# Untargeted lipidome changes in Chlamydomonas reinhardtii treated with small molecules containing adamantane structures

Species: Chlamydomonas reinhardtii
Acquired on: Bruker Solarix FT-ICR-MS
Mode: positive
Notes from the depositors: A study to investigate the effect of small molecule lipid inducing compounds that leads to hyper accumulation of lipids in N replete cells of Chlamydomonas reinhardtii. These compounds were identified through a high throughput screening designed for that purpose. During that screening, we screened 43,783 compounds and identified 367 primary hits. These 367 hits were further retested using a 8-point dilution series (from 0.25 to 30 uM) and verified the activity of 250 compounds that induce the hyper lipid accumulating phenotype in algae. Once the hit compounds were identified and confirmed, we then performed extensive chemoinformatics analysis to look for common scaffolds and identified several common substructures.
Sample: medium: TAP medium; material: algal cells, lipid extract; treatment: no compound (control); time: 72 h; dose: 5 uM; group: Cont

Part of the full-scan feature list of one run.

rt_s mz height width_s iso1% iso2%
1412 1517.009 8.0e6 9 91 52
1412 917.462 6.4e6 33 - -
1412 377.239 4.7e6 5 - -
1412 1706.970 4.1e6 4 50 -
1412 1704.961 3.9e6 5 - -
1412 1734.017 3.2e6 8 - -
1412 949.541 2.9e6 7 - -
1412 382.241 2.4e6 10 - -
1412 933.524 2.0e6 7 - -
1412 575.459 2.0e6 4 - -
1412 765.416 1.7e6 13 - -
1412 1729.903 8.3e6 7 130 -
1412 435.746 6.0e6 8 57 -
1412 575.482 5.3e6 11 46 45
1412 1484.945 4.4e6 9 83 -
1412 871.334 4.0e6 8 63 -
1412 1729.659 2.8e6 7 - -
1412 949.515 2.3e6 5 - -
1412 377.319 2.1e6 3 - -
1412 1732.139 2.1e6 10 95 -
1412 575.429 1.7e6 12 - -
1412 1771.022 1.7e6 7 - -
1413 917.532 6.4e6 3 - -
1413 1622.006 5.6e6 12 - -
1413 1645.768 4.0e6 8 - -
1413 251.538 3.8e6 5 - -
1413 442.735 3.6e6 37 - -
1413 796.556 3.3e6 13 - -
1413 435.763 3.0e6 8 59 -
1413 1645.475 2.7e6 17 - -
1413 1729.411 2.3e6 11 117 81
1413 739.477 2.3e6 3 - -
1413 947.563 2.1e6 21 - -
1414 1510.972 5.0e6 7 79 -
1414 1729.775 4.6e6 7 122 90
1414 824.004 4.1e6 5 - -
1414 908.610 4.1e6 14 48 -
1414 764.412 3.8e6 11 - -
1414 1613.957 3.6e6 9 112 -
1414 908.517 3.5e6 7 47 -
